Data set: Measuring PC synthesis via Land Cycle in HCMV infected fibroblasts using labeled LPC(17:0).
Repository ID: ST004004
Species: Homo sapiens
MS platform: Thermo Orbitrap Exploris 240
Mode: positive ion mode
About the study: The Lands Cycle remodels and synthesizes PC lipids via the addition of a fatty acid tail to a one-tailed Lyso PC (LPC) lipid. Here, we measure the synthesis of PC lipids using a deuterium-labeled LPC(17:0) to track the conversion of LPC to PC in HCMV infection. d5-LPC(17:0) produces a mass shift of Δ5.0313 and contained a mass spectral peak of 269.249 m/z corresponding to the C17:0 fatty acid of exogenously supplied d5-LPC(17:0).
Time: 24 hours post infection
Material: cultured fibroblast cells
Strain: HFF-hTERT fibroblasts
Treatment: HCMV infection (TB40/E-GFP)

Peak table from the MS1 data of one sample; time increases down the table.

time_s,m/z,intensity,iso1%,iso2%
849,995.897,6.5e4,52,-
850,990.941,2.4e5,61,25
850,1075.035,1.3e5,65,30
852,1101.051,9.6e4,103,48
853,1016.957,2.0e5,69,28
853,1457.272,6.1e4,125,-
855,1313.864,8.6e4,190,-
855,1028.936,5.8e4,78,-
856,1042.973,8.8e4,72,-
856,799.729,8.1e4,50,-
857,794.774,7.5e4,-,-
857,878.867,6.2e4,75,-
861,952.904,5.8e4,-,-
862,1350.872,8.4e4,155,-
863,978.920,7.9e4,72,-
866,1004.936,7.8e4,80,-
867,1281.052,3.9e5,96,44
867,1365.146,1.5e5,102,50
867,1286.008,1.1e5,109,-
869,787.729,2.5e5,62,17
869,369.351,2.3e5,33,-
869,866.868,2.0e5,74,25
869,782.774,1.6e5,54,-
869,1388.382,1.5e5,122,-
870,1388.881,1.2e5,158,-
870,813.745,9.3e4,54,-
870,1019.976,5.9e4,-,-
871,808.790,1.2e5,42,-
871,892.883,9.4e4,56,-
873,1044.988,5.7e4,98,-
876,1424.891,5.7e4,223,-
882,1462.401,1.2e5,103,-
882,1263.187,1.2e5,83,61
884,1006.951,7.2e4,58,-
886,1032.967,7.9e4,-,-
888,1499.410,8.6e4,189,-
895,878.817,7.6e4,-,-
895,1536.420,6.8e4,155,-
897,962.906,5.9e4,-,-
904,209.117,6.3e5,-,-
904,1610.438,1.1e5,127,-
905,1610.937,8.2e4,164,-
909,1331.250,3.0e5,90,50
909,1415.343,6.9e4,92,-
909,601.486,5.7e4,-,-
910,209.117,5.7e5,-,-
910,1647.447,6.2e4,142,-
913,988.925,6.5e4,-,-
915,1685.458,1.1e5,106,-
915,1684.456,6.2e4,-,-
920,660.614,7.0e4,-,-
921,209.117,6.1e5,-,-
921,904.832,8.3e4,-,-
924,1758.975,7.1e4,139,-
928,1797.982,7.4e4,-,-
929,1797.485,7.4e4,-,-
932,1400.315,1.3e5,37,-
932,878.816,8.4e4,-,-
932,1399.312,8.1e4,-,-
932,1833.494,6.5e4,129,-
934,760.584,2.2e5,-,-
937,1871.003,6.4e4,115,-
937,962.909,6.3e4,-,-
938,878.816,7.0e4,-,-
955,904.829,8.9e4,-,-
964,904.831,7.1e4,-,-
964,559.493,6.5e4,-,-
969,904.830,5.7e4,-,-
974,904.831,7.2e4,-,-
975,665.569,6.0e4,-,-
977,497.382,1.2e5,-,-
990,648.525,9.4e4,-,-
992,906.847,6.0e4,-,-
995,878.816,7.1e4,-,-
998,675.553,1.3e5,-,-
998,685.435,6.5e4,-,-
1001,258.270,9.3e4,-,-
1001,878.816,7.3e4,-,-
1006,904.832,7.2e4,-,-
1011,725.365,1.3e5,-,-
1011,904.832,9.8e4,-,-
1011,366.373,8.8e4,-,-
1011,401.184,6.5e4,-,-
1011,592.463,2.3e5,-,-
1013,423.214,6.1e5,-,-
1013,454.228,6.6e4,-,-
1015,878.815,6.1e4,-,-
1016,409.162,1.5e5,-,-
1016,467.165,1.2e5,-,-
1017,400.181,5.9e5,-,-
1020,663.611,5.7e4,-,-
1022,450.358,2.6e5,-,-
1023,471.214,2.6e5,35,-
1023,685.616,1.1e5,-,-
1023,493.258,8.0e4,-,-
1023,904.830,7.1e4,-,-
1023,707.355,7.1e4,-,-
1024,531.272,1.8e5,40,-
1024,740.676,9.9e4,-,-
1024,381.297,9.0e4,-,-
1024,766.580,7.0e4,-,-
1025,878.816,7.4e4,-,-
1025,401.184,7.0e4,-,-
1029,457.136,1.0e5,-,-
1030,499.183,8.0e4,-,-
1034,904.831,6.4e4,-,-
1035,427.173,2.9e5,-,-
1038,665.308,1.1e5,-,-
1039,448.269,1.4e5,27,-
1041,312.326,7.3e4,-,-
1043,442.228,3.8e5,-,-
1043,683.318,1.7e5,-,-
1043,485.159,5.9e4,-,-
1046,428.176,8.5e4,-,-
1048,532.363,7.2e4,-,-
1048,700.251,6.0e4,-,-
1048,906.258,5.9e4,-,-
1049,490.228,2.8e5,-,-
1050,878.816,7.0e4,-,-
1052,451.361,8.9e4,-,-
1053,443.231,6.0e4,-,-
1053,611.413,5.8e4,-,-
1053,453.225,2.3e5,-,-
1053,484.155,1.8e5,-,-
1053,424.217,1.8e5,-,-
1053,377.196,1.5e5,-,-
1053,466.145,7.9e4,-,-
1053,302.305,7.1e4,-,-
1054,437.273,2.7e5,-,-
1054,579.271,6.2e4,-,-
1056,517.219,7.6e4,-,-
1057,494.411,1.4e5,-,-
1058,726.369,7.9e4,-,-
1059,483.272,4.5e5,-,-
1060,684.322,8.1e4,-,-
1061,279.159,1.7e5,-,-
1062,520.363,4.6e5,-,-
1062,417.144,7.8e4,-,-
1063,904.830,9.8e4,-,-
1063,225.196,9.0e4,-,-
1064,551.356,9.1e4,-,-
1065,460.306,1.8e5,-,-
1065,484.275,9.8e4,-,-
1067,574.316,6.7e4,-,-
1070,550.353,2.0e5,-,-
1071,210.121,1.3e5,-,-
1071,728.667,8.9e4,-,-
1072,479.320,2.1e5,-,-
1075,684.613,2.6e5,-,-
1075,878.817,7.8e4,-,-
1075,431.243,7.7e4,-,-
1076,415.152,1.0e5,-,-
1076,526.202,1.1e5,-,-
1076,702.400,7.9e4,-,-
1076,720.410,7.7e4,-,-
1077,461.309,6.2e4,-,-
1077,420.246,6.1e4,-,-
1078,767.412,5.8e4,-,-
1079,502.353,3.6e5,-,-
1079,422.217,2.0e5,-,-
1079,756.698,6.2e4,-,-
1081,762.457,6.2e4,-,-
1084,569.366,1.7e5,-,-
1084,488.301,8.5e4,-,-
1084,904.832,8.2e4,-,-
1085,277.180,6.4e4,-,-
1087,568.363,4.2e5,-,-
1087,470.223,6.2e4,-,-
1087,506.311,5.8e4,-,-
1088,395.226,3.1e5,-,-
1089,562.410,2.4e5,-,-
1090,560.479,1.0e5,-,-
1090,506.347,7.1e4,-,-
1091,478.389,5.2e5,-,-
1091,563.414,9.8e4,-,-
1092,282.279,6.2e4,-,-
1093,554.347,8.1e4,-,-
1093,678.363,6.6e4,-,-
1096,377.215,3.0e5,-,-
1098,485.272,2.0e5,-,-
1098,412.189,6.6e4,-,-
1101,484.269,6.2e5,-,-
1107,503.356,1.4e5,-,-
1110,660.353,8.4e4,-,-
1117,904.831,6.1e4,-,-
1117,610.410,1.3e5,-,-
1119,441.188,6.3e4,-,-
1119,962.909,5.8e4,72,-
1122,286.301,7.6e4,-,-
1134,258.270,6.9e4,-,-
1136,449.155,6.0e4,-,-
1137,904.831,6.9e4,-,-
1139,957.866,1.0e5,-,-
1141,420.345,7.4e4,-,-
1146,464.373,1.2e5,-,-
1146,978.847,6.2e4,-,-
1147,713.648,7.7e4,-,-
1148,878.817,5.8e4,-,-
1157,703.584,7.4e4,-,-
1160,878.816,6.4e4,-,-
1161,520.436,1.3e5,-,-
1161,353.266,6.7e4,-,-
1170,536.400,1.5e5,-,-
1178,904.832,6.1e4,-,-
1180,371.315,6.4e4,-,-
1187,258.270,8.3e4,-,-
1187,490.389,6.6e4,34,-
1190,878.815,6.2e4,-,-
1197,521.367,1.6e5,-,-
1200,380.352,9.1e4,-,-
1201,904.831,6.5e4,-,-
1203,535.153,7.1e4,-,-
1207,372.347,6.2e4,-,-
1211,904.832,7.3e4,-,-
1224,658.410,5.7e4,-,-
1233,258.270,7.9e4,-,-
1239,414.269,2.5e5,-,-
1240,258.270,9.0e4,-,-
1240,285.154,5.8e4,-,-
1263,904.830,7.3e4,-,-
1265,507.365,9.4e4,-,-
1268,516.332,1.0e5,-,-
1269,479.392,1.8e5,15,-
1277,513.843,1.1e5,-,-
1282,442.295,8.9e4,-,-
1289,209.117,6.4e5,-,-
1290,357.318,8.7e4,-,-
1303,474.071,1.5e5,-,-
1308,786.600,5.9e5,46,-
1308,628.551,5.4e5,39,-
1308,788.616,4.9e5,55,-
1308,764.573,4.7e5,-,-
1308,404.207,4.6e5,23,-
1308,466.259,4.0e5,29,-
1308,398.363,3.7e5,30,-
1308,572.437,3.1e5,30,-
1308,750.558,2.8e5,50,-
1308,616.463,2.8e5,34,-
1308,528.411,2.8e5,34,-
1308,586.452,2.8e5,31,-
1308,732.554,2.8e5,-,-
1308,484.384,2.7e5,-,-
1308,542.426,2.6e5,31,-
1308,274.274,2.3e5,-,-
1308,419.243,2.3e5,-,-
1308,630.478,2.2e5,38,-
1308,440.358,2.2e5,21,-
1308,810.600,2.1e5,-,-
1308,363.157,2.0e5,-,-
1308,251.164,1.9e5,-,-
1308,758.569,1.8e5,-,-
1308,498.400,1.7e5,30,-
1308,674.504,1.6e5,40,-
1308,602.447,1.4e5,-,-
1308,514.395,1.4e5,27,-
1308,558.421,1.4e5,-,-
1308,209.201,1.4e5,-,-
1308,808.584,1.3e5,-,-
1308,445.270,1.3e5,-,-
1308,734.570,1.3e5,-,-
1308,410.348,1.3e5,-,-
1308,704.515,1.2e5,44,-
1308,470.369,1.2e5,-,-
1308,904.832,1.2e5,60,-
1308,784.585,1.1e5,-,-
1308,718.531,1.1e5,30,-
1308,878.817,1.0e5,-,-
1308,527.320,1.0e5,-,-
1308,488.337,9.8e4,-,-
1308,335.279,9.7e4,-,-
1308,426.343,9.7e4,-,-
1308,505.327,9.6e4,-,-
1308,349.295,8.6e4,-,-
1308,446.290,8.4e4,-,-
1308,879.740,8.3e4,41,-
1308,490.316,8.2e4,-,-
1308,762.557,8.0e4,-,-
1308,851.788,8.0e4,-,-
1308,707.491,8.0e4,-,-
1308,476.307,7.6e4,-,-
1308,870.753,7.4e4,-,-
1308,396.347,6.9e4,-,-
1308,517.335,6.3e4,-,-
1308,748.541,6.2e4,-,-
1308,988.923,6.1e4,-,-
1308,511.280,6.1e4,-,-
1308,741.679,6.0e4,-,-
1308,463.280,6.0e4,-,-
1308,930.847,5.9e4,-,-
1308,230.248,5.8e4,-,-
1308,570.457,5.7e4,-,-
1309,600.520,3.6e5,40,-
1309,594.161,2.9e5,-,-
1309,464.264,2.5e5,-,-
1309,469.220,2.4e5,-,-
1309,579.402,2.2e5,-,-
1309,660.489,2.1e5,39,-
1309,502.410,2.1e5,31,-
1309,585.484,2.1e5,25,-
1309,657.586,1.8e5,-,-
1309,454.374,1.7e5,18,-
1309,572.488,1.6e5,40,-
1309,607.434,1.6e5,-,-
1309,613.515,1.6e5,-,-
1309,616.542,1.5e5,-,-
1309,435.322,1.5e5,33,-
1309,520.333,1.4e5,-,-
1309,680.480,1.4e5,50,-
1309,587.366,1.1e5,-,-
1309,548.358,1.1e5,-,-
1309,641.546,1.1e5,-,-
1309,396.332,1.0e5,-,-
1309,415.212,8.6e4,-,-
1309,557.452,8.2e4,-,-
1309,646.473,8.2e4,-,-
1309,457.199,7.0e4,-,-
1309,452.322,6.8e4,-,-
1309,543.340,6.7e4,-,-
1309,919.715,6.5e4,-,-
1309,450.212,6.4e4,-,-
1309,425.136,6.4e4,-,-
1309,676.556,6.3e4,-,-
1309,942.847,6.3e4,-,-
1309,491.309,6.1e4,-,-
1309,512.264,6.1e4,-,-
1309,690.499,6.0e4,-,-
1309,768.707,5.7e4,-,-
1310,564.359,1.8e5,32,-
1310,608.385,1.4e5,-,-
1310,635.465,1.4e5,37,-
1310,295.956,1.2e5,-,-
1310,599.116,9.7e4,-,-
1310,565.354,9.3e4,-,-
1310,663.496,7.9e4,40,-
1310,964.582,6.7e4,-,-
1310,512.337,5.8e4,-,-
1311,445.233,2.0e5,-,-
1311,652.411,8.9e4,-,-
1311,310.009,6.4e4,-,-
1312,306.277,1.6e5,-,-
1312,397.141,1.2e5,-,-
1312,609.380,6.8e4,78,-
1313,505.199,8.4e4,-,-
1313,580.406,6.9e4,-,-
1314,608.437,7.7e4,-,-
1315,429.240,1.4e5,-,-
1315,439.188,8.8e4,30,-
1315,497.382,7.8e4,39,-
1315,760.822,6.3e4,-,-
1316,634.876,1.4e5,-,-
1316,551.371,1.2e5,-,-
1316,692.835,7.6e4,-,-
1317,702.863,1.9e5,12,-
1317,498.901,1.8e5,-,-
1317,770.851,1.3e5,-,-
1317,362.926,9.3e4,-,-
1317,420.885,6.5e4,-,-
1317,447.904,6.0e4,-,-
1317,556.860,5.8e4,-,-
1318,226.951,3.3e5,-,-
1318,430.914,3.1e5,7,-
1318,278.245,2.3e5,-,-
1318,566.889,1.9e5,12,-
1318,838.838,1.1e5,-,-
1318,288.922,1.0e5,-,-
1318,608.877,6.6e4,-,-
1319,379.131,1.9e5,24,-
1332,790.559,6.7e4,-,-
1335,513.843,9.1e4,-,-
1344,513.843,1.1e5,-,-
1346,209.117,1.3e5,-,-
1349,513.843,8.4e4,-,-
1355,209.117,1.1e5,-,-
1362,513.843,9.2e4,-,-
1364,209.117,1.3e5,-,-
1390,209.117,1.0e5,-,-
1412,282.905,6.0e4,-,-
1424,214.918,7.4e4,-,-
1431,350.892,6.8e4,-,-
1442,288.922,1.1e5,-,-
1453,209.117,7.2e4,-,-
1587,274.274,1.3e5,-,-
1588,404.207,1.4e5,29,-
1589,484.269,2.9e5,35,6
1590,489.225,2.1e5,-,-
1590,464.264,7.1e4,-,-
1590,295.190,6.1e4,-,-
1591,221.117,1.1e5,-,-
1593,660.353,7.4e4,-,-
1593,720.410,6.2e4,60,-
1594,358.201,6.1e5,23,-
1594,277.180,8.2e4,-,-
1594,725.365,6.2e4,68,-
1594,371.163,6.1e4,-,-
1595,418.259,3.5e5,32,-
1595,302.305,7.5e4,-,-
1595,558.421,7.4e4,34,-
1595,357.147,6.1e4,-,-
1595,423.214,2.7e5,25,-
1595,251.164,8.6e4,-,-
